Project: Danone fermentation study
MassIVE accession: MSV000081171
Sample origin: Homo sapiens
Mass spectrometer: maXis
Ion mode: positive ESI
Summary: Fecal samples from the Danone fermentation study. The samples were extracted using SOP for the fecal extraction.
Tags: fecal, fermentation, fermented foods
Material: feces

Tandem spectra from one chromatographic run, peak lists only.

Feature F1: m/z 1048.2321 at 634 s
[
679.458 ... 26
737.504 ... 17
795.540 ... 20
853.587 ... 22
911.625 ... 16
1045.249 ... 109
1045.757 ... 151
1046.256 ... 89
1046.704 ... 86
1048.232 ... 999
]

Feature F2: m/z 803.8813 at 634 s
[
438.283 ... 71
467.309 ... 72
496.331 ... 74
737.500 ... 88
795.556 ... 80
801.236 ... 264
801.569 ... 343
801.904 ... 251
802.237 ... 161
803.892 ... 999
]

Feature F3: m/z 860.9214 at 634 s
[
583.403 ... 90
802.896 ... 246
803.224 ... 207
803.551 ... 135
803.887 ... 134
853.593 ... 88
857.674 ... 275
858.680 ... 196
859.279 ... 244
860.932 ... 999
]

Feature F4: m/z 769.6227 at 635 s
[
284.263 ... 65
337.108 ... 70
706.166 ... 68
706.451 ... 52
706.813 ... 67
766.635 ... 57
767.508 ... 79
767.630 ... 86
767.878 ... 65
769.617 ... 999
]

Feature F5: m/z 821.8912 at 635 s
[
87.044 ... 134
706.823 ... 75
802.891 ... 128
803.221 ... 459
803.558 ... 195
803.888 ... 94
818.911 ... 78
819.908 ... 181
820.240 ... 147
821.891 ... 999
]

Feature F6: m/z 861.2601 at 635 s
[
99.080 ... 66
802.887 ... 128
803.224 ... 295
803.561 ... 148
803.899 ... 86
857.670 ... 195
858.669 ... 149
859.281 ... 144
859.610 ... 216
861.263 ... 999
]

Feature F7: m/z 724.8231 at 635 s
[
87.048 ... 141
685.436 ... 811
686.441 ... 471
706.146 ... 959
706.482 ... 999
706.820 ... 861
707.142 ... 255
721.507 ... 179
723.165 ... 135
724.819 ... 472
]

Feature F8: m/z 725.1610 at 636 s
[
685.437 ... 407
686.438 ... 213
706.152 ... 999
706.485 ... 906
706.819 ... 568
707.154 ... 262
722.518 ... 78
723.168 ... 87
723.496 ... 180
725.157 ... 543
]

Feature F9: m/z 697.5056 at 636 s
[
99.081 ... 492
117.090 ... 790
175.133 ... 500
186.123 ... 581
247.832 ... 759
389.251 ... 589
409.272 ... 799
447.295 ... 693
467.311 ... 999
496.331 ... 531
]

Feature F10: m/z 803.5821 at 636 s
[
99.079 ... 211
467.311 ... 186
496.834 ... 219
505.334 ... 220
525.354 ... 218
554.372 ... 190
795.544 ... 263
801.237 ... 621
801.570 ... 999
801.905 ... 662
]

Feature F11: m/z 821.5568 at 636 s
[
706.151 ... 121
706.476 ... 128
706.820 ... 101
802.889 ... 444
803.212 ... 296
803.555 ... 324
803.889 ... 177
818.578 ... 127
819.892 ... 221
821.553 ... 999
]

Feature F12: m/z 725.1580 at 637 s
[
685.435 ... 542
686.443 ... 150
706.152 ... 999
706.483 ... 858
706.822 ... 458
707.152 ... 288
707.479 ... 86
723.165 ... 111
723.500 ... 251
725.159 ... 980
]

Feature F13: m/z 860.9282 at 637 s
[
387.236 ... 80
802.888 ... 144
803.229 ... 213
803.556 ... 176
857.669 ... 367
858.518 ... 81
858.668 ... 178
858.931 ... 81
859.275 ... 189
860.930 ... 999
]

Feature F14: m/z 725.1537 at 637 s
[
87.043 ... 109
685.436 ... 408
686.435 ... 127
706.150 ... 986
706.484 ... 999
706.818 ... 550
707.158 ... 214
707.485 ... 113
723.505 ... 333
725.156 ... 953
]

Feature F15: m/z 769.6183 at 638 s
[
283.257 ... 35
284.267 ... 55
336.727 ... 26
337.108 ... 28
550.702 ... 27
576.246 ... 27
706.147 ... 77
767.619 ... 31
768.020 ... 61
769.620 ... 999
]

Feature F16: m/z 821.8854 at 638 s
[
706.157 ... 139
706.483 ... 112
802.886 ... 313
803.223 ... 305
803.552 ... 159
803.891 ... 145
818.584 ... 78
819.900 ... 123
820.238 ... 366
821.893 ... 999
]

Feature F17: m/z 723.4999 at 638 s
[
87.043 ... 271
99.080 ... 250
200.120 ... 413
283.262 ... 273
365.134 ... 218
685.431 ... 844
686.440 ... 575
706.151 ... 999
706.479 ... 264
721.508 ... 306
]

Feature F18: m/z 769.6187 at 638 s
[
101.073 ... 44
337.109 ... 44
430.926 ... 43
766.603 ... 36
766.907 ... 39
766.972 ... 36
767.523 ... 77
767.650 ... 39
768.028 ... 36
769.615 ... 999
]

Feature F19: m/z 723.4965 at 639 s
[
87.044 ... 641
99.080 ... 247
117.089 ... 224
283.263 ... 351
685.439 ... 999
686.443 ... 403
706.148 ... 693
706.489 ... 485
721.502 ... 207
723.495 ... 945
]

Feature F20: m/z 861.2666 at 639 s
[
438.786 ... 54
737.502 ... 51
802.889 ... 63
803.226 ... 132
803.476 ... 60
803.555 ... 112
804.220 ... 71
859.275 ... 119
859.616 ... 181
861.266 ... 999
]

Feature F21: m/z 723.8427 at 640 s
[
87.044 ... 757
117.090 ... 201
203.126 ... 191
337.105 ... 330
685.437 ... 584
686.442 ... 511
706.153 ... 804
706.487 ... 999
706.823 ... 425
721.505 ... 236
]

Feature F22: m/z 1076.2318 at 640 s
[
563.369 ... 33
679.453 ... 42
1047.724 ... 164
1048.222 ... 141
1048.723 ... 50
1073.249 ... 66
1073.748 ... 156
1074.154 ... 39
1074.258 ... 160
1076.230 ... 999
]

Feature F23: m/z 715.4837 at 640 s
[
87.043 ... 306
99.080 ... 182
258.171 ... 182
295.843 ... 164
387.241 ... 134
711.810 ... 164
712.151 ... 349
712.484 ... 485
713.968 ... 136
715.486 ... 999
]

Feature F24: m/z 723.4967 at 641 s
[
81.031 ... 308
87.044 ... 540
99.080 ... 263
203.127 ... 321
283.264 ... 256
685.436 ... 792
706.153 ... 556
706.480 ... 245
721.836 ... 330
723.502 ... 999
]

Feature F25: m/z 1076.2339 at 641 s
[
157.120 ... 43
1047.724 ... 179
1048.223 ... 98
1048.741 ... 41
1052.701 ... 42
1053.229 ... 43
1073.251 ... 244
1073.750 ... 194
1074.272 ... 127
1076.231 ... 999
]

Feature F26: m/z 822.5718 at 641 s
[
203.127 ... 111
706.818 ... 138
802.897 ... 404
803.219 ... 365
803.890 ... 129
819.906 ... 155
820.241 ... 289
820.571 ... 315
820.918 ... 209
822.565 ... 999
]

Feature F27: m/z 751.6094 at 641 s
[
706.165 ... 187
706.485 ... 122
706.816 ... 136
725.156 ... 106
725.496 ... 182
725.828 ... 172
748.497 ... 176
749.501 ... 406
749.837 ... 277
751.602 ... 999
]

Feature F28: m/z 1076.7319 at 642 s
[
87.044 ... 122
203.128 ... 58
1047.737 ... 146
1048.234 ... 73
1048.748 ... 63
1073.237 ... 216
1073.745 ... 166
1074.259 ... 205
1074.747 ... 97
1076.739 ... 999
]

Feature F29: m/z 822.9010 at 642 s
[
87.043 ... 252
802.881 ... 360
803.218 ... 513
803.566 ... 295
803.887 ... 259
819.898 ... 416
820.238 ... 409
820.568 ... 528
820.915 ... 346
822.899 ... 999
]

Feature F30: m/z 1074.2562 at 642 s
[
87.043 ... 585
99.084 ... 475
226.950 ... 275
573.341 ... 399
923.496 ... 275
1052.717 ... 606
1053.713 ... 613
1070.746 ... 358
1071.276 ... 296
1074.243 ... 999
]

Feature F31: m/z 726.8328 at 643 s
[
87.043 ... 74
685.439 ... 129
706.151 ... 167
706.487 ... 187
706.823 ... 128
723.495 ... 104
724.170 ... 75
724.820 ... 741
725.152 ... 999
726.843 ... 105
]

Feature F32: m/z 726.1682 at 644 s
[
685.433 ... 178
706.150 ... 174
706.483 ... 205
706.821 ... 98
723.167 ... 131
723.495 ... 192
723.841 ... 238
724.172 ... 151
724.503 ... 100
726.164 ... 999
]

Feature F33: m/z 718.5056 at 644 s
[
87.044 ... 419
117.091 ... 247
283.263 ... 273
445.273 ... 122
447.297 ... 134
496.328 ... 180
715.488 ... 424
715.816 ... 999
716.150 ... 333
716.479 ... 128
]

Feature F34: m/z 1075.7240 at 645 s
[
87.045 ... 81
203.125 ... 55
447.283 ... 41
795.537 ... 53
1048.244 ... 40
1052.723 ... 57
1053.190 ... 47
1073.241 ... 109
1073.736 ... 127
1075.725 ... 999
]

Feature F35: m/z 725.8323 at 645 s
[
87.044 ... 43
175.133 ... 34
685.435 ... 57
686.434 ... 33
706.494 ... 37
723.166 ... 43
723.500 ... 74
723.836 ... 89
724.173 ... 102
725.832 ... 999
]

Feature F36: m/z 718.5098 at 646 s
[
81.030 ... 368
99.078 ... 408
117.091 ... 490
175.133 ... 533
215.146 ... 392
283.264 ... 403
438.287 ... 440
715.480 ... 906
715.810 ... 999
716.149 ... 832
]

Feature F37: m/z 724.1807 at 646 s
[
99.080 ... 414
117.091 ... 622
447.302 ... 550
467.312 ... 559
525.353 ... 408
563.372 ... 460
679.459 ... 543
685.435 ... 999
686.447 ... 403
724.183 ... 959
]

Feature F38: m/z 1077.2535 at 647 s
[
87.044 ... 35
737.502 ... 37
738.504 ... 34
1073.257 ... 59
1073.757 ... 118
1074.277 ... 103
1074.765 ... 178
1075.282 ... 107
1075.723 ... 423
1077.252 ... 999
]

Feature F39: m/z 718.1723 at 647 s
[
87.044 ... 471
117.090 ... 329
467.307 ... 418
496.834 ... 359
563.377 ... 335
621.409 ... 412
679.456 ... 353
715.470 ... 578
715.819 ... 999
716.164 ... 421
]

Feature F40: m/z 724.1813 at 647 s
[
87.044 ... 308
117.091 ... 350
175.132 ... 232
186.122 ... 232
267.179 ... 256
467.303 ... 240
496.827 ... 219
679.458 ... 287
685.436 ... 365
724.179 ... 999
]

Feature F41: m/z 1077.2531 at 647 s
[
563.379 ... 36
621.420 ... 43
737.503 ... 43
795.562 ... 37
1073.747 ... 94
1074.258 ... 138
1074.771 ... 118
1075.284 ... 83
1075.731 ... 379
1077.248 ... 999
]

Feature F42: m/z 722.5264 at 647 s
[
87.044 ... 798
117.090 ... 899
325.218 ... 759
409.269 ... 928
438.295 ... 798
447.296 ... 824
467.310 ... 814
621.417 ... 795
679.466 ... 999
685.433 ... 924
]

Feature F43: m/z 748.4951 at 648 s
[
309.278 ... 321
678.593 ... 151
725.153 ... 223
725.496 ... 999
725.827 ... 945
726.162 ... 548
726.497 ... 382
744.499 ... 188
745.171 ... 155
748.485 ... 193
]

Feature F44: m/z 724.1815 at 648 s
[
117.091 ... 281
175.133 ... 213
233.175 ... 298
325.220 ... 214
438.289 ... 292
467.311 ... 261
496.332 ... 275
679.460 ... 326
685.430 ... 212
724.179 ... 999
]

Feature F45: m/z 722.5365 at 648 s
[
117.090 ... 873
305.875 ... 585
389.249 ... 583
409.267 ... 594
447.293 ... 923
505.338 ... 779
525.347 ... 583
563.377 ... 850
621.419 ... 777
679.458 ... 999
]

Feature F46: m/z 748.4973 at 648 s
[
337.106 ... 118
724.819 ... 224
725.498 ... 929
725.831 ... 999
726.166 ... 634
726.498 ... 211
744.503 ... 144
744.843 ... 163
745.501 ... 154
748.497 ... 115
]

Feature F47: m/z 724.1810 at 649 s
[
157.119 ... 297
175.131 ... 247
409.267 ... 224
438.289 ... 219
447.297 ... 262
467.309 ... 278
496.330 ... 217
505.335 ... 263
679.463 ... 313
724.184 ... 999
]

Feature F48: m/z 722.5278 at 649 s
[
99.080 ... 730
117.090 ... 594
389.251 ... 653
438.287 ... 511
447.291 ... 672
496.331 ... 608
505.333 ... 810
554.871 ... 593
621.419 ... 999
679.458 ... 832
]

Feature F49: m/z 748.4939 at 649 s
[
309.279 ... 147
725.496 ... 913
725.836 ... 999
726.159 ... 612
726.506 ... 237
726.829 ... 174
744.509 ... 147
744.848 ... 254
745.167 ... 254
745.490 ... 135
]

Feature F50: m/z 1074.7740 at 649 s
[
117.093 ... 306
505.340 ... 344
563.378 ... 300
679.451 ... 208
795.550 ... 242
853.584 ... 304
911.621 ... 231
969.669 ... 210
1073.263 ... 208
1074.772 ... 999
]

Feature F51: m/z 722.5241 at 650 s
[
99.081 ... 698
117.091 ... 999
267.177 ... 772
389.251 ... 682
438.286 ... 766
467.307 ... 741
496.330 ... 695
505.338 ... 682
525.353 ... 714
621.421 ... 827
]

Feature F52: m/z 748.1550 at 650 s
[
676.590 ... 236
725.496 ... 999
725.832 ... 949
726.162 ... 672
726.495 ... 251
744.164 ... 155
744.496 ... 213
744.835 ... 440
745.168 ... 207
745.521 ... 135
]

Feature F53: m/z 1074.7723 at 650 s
[
87.042 ... 379
621.422 ... 313
679.456 ... 329
737.499 ... 308
795.536 ... 276
853.579 ... 276
854.587 ... 250
911.623 ... 239
912.634 ... 342
1074.779 ... 999
]

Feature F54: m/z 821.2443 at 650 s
[
101.096 ... 334
371.253 ... 286
389.250 ... 282
583.393 ... 298
612.422 ... 537
679.462 ... 326
725.858 ... 278
795.548 ... 310
819.582 ... 362
821.256 ... 999
]

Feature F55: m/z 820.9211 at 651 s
[
99.080 ... 318
389.272 ... 298
467.313 ... 552
496.326 ... 459
679.466 ... 322
795.540 ... 532
802.882 ... 330
803.223 ... 540
817.565 ... 383
820.915 ... 999
]

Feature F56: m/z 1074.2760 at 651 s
[
99.079 ... 446
115.075 ... 265
389.251 ... 307
563.376 ... 359
622.432 ... 265
737.492 ... 259
795.569 ... 323
911.637 ... 339
912.628 ... 307
1074.274 ... 999
]

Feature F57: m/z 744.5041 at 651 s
[
226.950 ... 118
676.589 ... 162
725.500 ... 999
725.836 ... 958
726.167 ... 636
726.489 ... 341
726.836 ... 93
741.552 ... 124
742.506 ... 157
744.500 ... 502
]

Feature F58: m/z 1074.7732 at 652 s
[
157.122 ... 200
563.381 ... 252
621.417 ... 292
679.456 ... 390
796.541 ... 240
853.585 ... 294
911.622 ... 238
969.662 ... 234
1027.708 ... 215
1074.764 ... 999
]

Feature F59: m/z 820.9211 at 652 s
[
87.043 ... 351
117.090 ... 355
337.105 ... 344
554.378 ... 351
583.393 ... 311
612.911 ... 326
725.830 ... 333
737.494 ... 440
817.559 ... 285
820.928 ... 999
]

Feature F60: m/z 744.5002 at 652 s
[
87.045 ... 91
701.477 ... 59
724.818 ... 64
725.496 ... 830
725.833 ... 999
726.167 ... 578
726.515 ... 102
742.508 ... 84
742.847 ... 88
744.499 ... 449
]

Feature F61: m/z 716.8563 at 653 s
[
117.090 ... 999
186.123 ... 966
233.174 ... 739
244.165 ... 713
247.830 ... 957
409.270 ... 734
438.286 ... 898
447.295 ... 900
505.333 ... 919
679.459 ... 784
]

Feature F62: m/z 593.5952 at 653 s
[
309.322 ... 122
310.247 ... 55
310.310 ... 999
311.314 ... 285
327.340 ... 267
328.350 ... 60
337.113 ... 45
590.395 ... 104
591.248 ... 52
593.603 ... 569
]

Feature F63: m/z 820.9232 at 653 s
[
438.790 ... 250
447.291 ... 288
467.307 ... 332
505.337 ... 294
525.856 ... 285
679.468 ... 335
725.821 ... 303
814.912 ... 312
815.562 ... 250
820.914 ... 999
]

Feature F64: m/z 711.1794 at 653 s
[
81.031 ... 179
117.091 ... 195
175.131 ... 173
215.146 ... 166
365.137 ... 974
366.141 ... 999
621.416 ... 232
707.574 ... 601
708.584 ... 872
709.587 ... 156
]

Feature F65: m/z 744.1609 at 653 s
[
87.044 ... 90
309.279 ... 91
337.098 ... 79
725.495 ... 928
725.829 ... 999
726.167 ... 617
726.501 ... 186
741.492 ... 103
742.515 ... 264
744.167 ... 684
]

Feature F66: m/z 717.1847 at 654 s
[
117.091 ... 623
186.124 ... 637
389.247 ... 709
438.289 ... 999
447.291 ... 849
467.311 ... 641
496.332 ... 727
505.331 ... 664
525.346 ... 727
679.456 ... 594
]

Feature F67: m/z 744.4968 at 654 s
[
87.043 ... 178
117.089 ... 130
725.498 ... 910
725.829 ... 809
726.167 ... 480
726.492 ... 161
726.841 ... 74
742.508 ... 243
742.841 ... 203
744.500 ... 999
]

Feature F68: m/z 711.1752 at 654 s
[
99.079 ... 182
117.090 ... 257
175.131 ... 157
233.173 ... 161
337.104 ... 186
365.137 ... 999
366.137 ... 428
707.474 ... 160
707.576 ... 475
708.586 ... 483
]

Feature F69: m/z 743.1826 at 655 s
[
87.046 ... 142
226.947 ... 82
229.139 ... 85
337.102 ... 104
725.503 ... 999
725.840 ... 624
726.167 ... 402
726.517 ... 188
741.522 ... 95
743.173 ... 182
]

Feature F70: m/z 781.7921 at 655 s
[
429.290 ... 84
643.465 ... 91
725.500 ... 909
725.830 ... 999
726.169 ... 536
726.502 ... 339
726.834 ... 124
727.166 ... 113
778.475 ... 100
779.516 ... 280
]

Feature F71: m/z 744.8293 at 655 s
[
87.043 ... 161
365.136 ... 92
725.496 ... 999
725.834 ... 990
726.164 ... 603
726.495 ... 280
742.510 ... 172
742.845 ... 186
743.197 ... 100
744.834 ... 720
]

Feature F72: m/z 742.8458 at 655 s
[
87.044 ... 301
88.049 ... 156
200.123 ... 149
203.125 ... 172
337.099 ... 163
725.495 ... 999
725.834 ... 650
726.161 ... 282
728.809 ... 145
742.844 ... 386
]

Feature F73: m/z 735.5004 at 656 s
[
175.131 ... 632
337.101 ... 468
428.264 ... 468
496.332 ... 461
689.454 ... 586
731.813 ... 468
732.162 ... 515
732.500 ... 507
733.177 ... 999
733.500 ... 679
]

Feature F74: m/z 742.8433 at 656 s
[
87.044 ... 491
117.092 ... 181
309.280 ... 154
445.273 ... 166
725.499 ... 999
725.828 ... 757
726.174 ... 142
739.604 ... 232
740.851 ... 212
742.841 ... 364
]

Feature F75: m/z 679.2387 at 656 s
[
226.950 ... 31
337.103 ... 423
338.107 ... 130
365.136 ... 999
366.096 ... 20
366.139 ... 233
631.401 ... 23
675.442 ... 26
677.411 ... 135
]

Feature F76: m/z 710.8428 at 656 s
[
87.045 ... 83
99.078 ... 80
115.077 ... 76
117.090 ... 144
137.106 ... 87
365.134 ... 999
366.138 ... 351
707.505 ... 76
707.578 ... 439
708.578 ... 119
]

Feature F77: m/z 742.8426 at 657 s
[
87.044 ... 795
145.091 ... 177
200.121 ... 222
725.494 ... 999
725.837 ... 563
726.170 ... 218
726.509 ... 218
740.141 ... 182
741.185 ... 260
742.845 ... 712
]

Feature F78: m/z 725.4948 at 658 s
[
99.080 ... 26
117.090 ... 22
305.870 ... 27
447.293 ... 26
496.329 ... 23
505.335 ... 23
621.417 ... 23
679.460 ... 32
723.846 ... 103
725.496 ... 999
]

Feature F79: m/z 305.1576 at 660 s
[
80.949 ... 52
107.961 ... 36
139.085 ... 37
145.085 ... 21
149.093 ... 40
175.142 ... 28
212.244 ... 60
216.113 ... 32
303.159 ... 38
305.157 ... 999
]

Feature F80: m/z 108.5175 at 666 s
[
86.006 ... 340
87.004 ... 999
90.948 ... 215
95.011 ... 430
96.011 ... 589
98.014 ... 160
99.949 ... 167
100.942 ... 85
105.013 ... 67
106.013 ... 100
]

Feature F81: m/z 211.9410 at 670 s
[
84.959 ... 101
105.032 ... 200
149.061 ... 960
149.942 ... 105
170.912 ... 193
182.933 ... 90
188.926 ... 449
193.930 ... 305
205.926 ... 105
211.938 ... 999
]

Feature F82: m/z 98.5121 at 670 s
[
77.999 ... 101
80.974 ... 61
84.950 ... 31
87.004 ... 953
90.949 ... 114
95.014 ... 30
96.010 ... 999
]

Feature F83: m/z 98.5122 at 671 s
[
77.996 ... 60
78.999 ... 56
80.975 ... 101
82.997 ... 63
86.916 ... 65
87.005 ... 999
88.006 ... 68
90.948 ... 101
96.010 ... 941
97.011 ... 75
]

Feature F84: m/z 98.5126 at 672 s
[
77.998 ... 105
80.047 ... 33
80.972 ... 81
84.952 ... 29
86.006 ... 36
87.005 ... 999
87.052 ... 24
90.949 ... 173
96.010 ... 904
97.009 ... 238
]

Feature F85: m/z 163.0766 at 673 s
[
105.034 ... 428
106.038 ... 111
115.999 ... 74
119.975 ... 83
124.085 ... 88
139.988 ... 108
140.028 ... 94
143.962 ... 83
159.968 ... 77
163.075 ... 999
]

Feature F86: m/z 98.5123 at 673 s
[
78.000 ... 85
80.972 ... 27
84.947 ... 25
86.006 ... 33
87.005 ... 811
88.954 ... 25
90.946 ... 32
96.010 ... 999
97.011 ... 179
]

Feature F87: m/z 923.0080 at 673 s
[
247.933 ... 85
250.914 ... 110
321.929 ... 172
453.952 ... 116
454.932 ... 82
565.968 ... 184
677.977 ... 348
789.990 ... 567
790.994 ... 119
923.016 ... 999
]

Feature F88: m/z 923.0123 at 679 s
[
247.936 ... 126
250.912 ... 115
321.927 ... 83
451.954 ... 102
453.947 ... 144
565.964 ... 109
677.975 ... 323
789.990 ... 517
791.001 ... 101
923.010 ... 999
]

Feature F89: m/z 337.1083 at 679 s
[
98.985 ... 45
152.902 ... 22
234.910 ... 18
242.864 ... 21
250.879 ... 24
268.887 ... 28
311.824 ... 23
312.837 ... 41
330.848 ... 143
337.104 ... 999
]

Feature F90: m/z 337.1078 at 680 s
[
98.984 ... 33
243.865 ... 15
250.878 ... 29
253.017 ... 18
311.827 ... 15
312.830 ... 22
330.845 ... 105
331.845 ... 17
332.855 ... 17
337.104 ... 999
]

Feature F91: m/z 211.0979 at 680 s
[
105.035 ... 493
149.060 ... 999
150.067 ... 93
159.973 ... 42
162.011 ... 68
170.916 ... 48
175.149 ... 40
180.909 ... 54
188.923 ... 99
193.934 ... 89
]

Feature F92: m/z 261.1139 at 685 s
[
136.930 ... 682
152.996 ... 682
155.978 ... 658
176.906 ... 780
193.924 ... 682
197.011 ... 999
217.050 ... 780
227.936 ... 658
237.913 ... 658
249.925 ... 707
]

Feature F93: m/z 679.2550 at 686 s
[
163.075 ... 98
337.102 ... 345
338.107 ... 87
365.137 ... 999
366.139 ... 128
492.990 ... 89
578.894 ... 73
621.806 ... 69
623.398 ... 94
630.892 ... 69
]

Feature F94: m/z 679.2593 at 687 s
[
105.037 ... 67
332.153 ... 65
337.100 ... 296
337.137 ... 79
338.106 ... 122
365.137 ... 999
366.139 ... 156
467.014 ... 77
526.880 ... 63
675.462 ... 81
]

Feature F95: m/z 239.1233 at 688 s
[
105.031 ... 414
141.096 ... 72
145.970 ... 95
163.074 ... 999
164.078 ... 80
170.915 ... 104
178.950 ... 127
188.925 ... 99
211.942 ... 177
235.967 ... 58
]

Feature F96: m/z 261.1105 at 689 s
[
127.070 ... 48
130.975 ... 45
140.108 ... 54
178.956 ... 45
195.971 ... 50
219.908 ... 47
236.959 ... 56
240.908 ... 50
249.047 ... 80
261.109 ... 999
]

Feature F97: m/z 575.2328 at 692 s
[
261.111 ... 386
337.102 ... 999
338.106 ... 242
350.846 ... 93
365.106 ... 144
365.140 ... 739
366.143 ... 275
394.937 ... 96
472.780 ... 117
509.251 ... 108
]

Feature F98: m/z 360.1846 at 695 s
[
105.032 ... 123
149.059 ... 22
163.075 ... 999
164.080 ... 112
252.925 ... 34
281.911 ... 21
289.842 ... 23
296.884 ... 28
343.157 ... 26
]

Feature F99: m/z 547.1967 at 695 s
[
77.037 ... 32
105.032 ... 57
233.082 ... 111
337.105 ... 999
337.169 ... 31
338.109 ... 162
418.362 ... 37
419.767 ... 33
427.942 ... 33
469.053 ... 34
]

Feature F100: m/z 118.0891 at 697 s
[
116.969 ... 250
117.965 ... 71
118.019 ... 61
118.086 ... 999
]
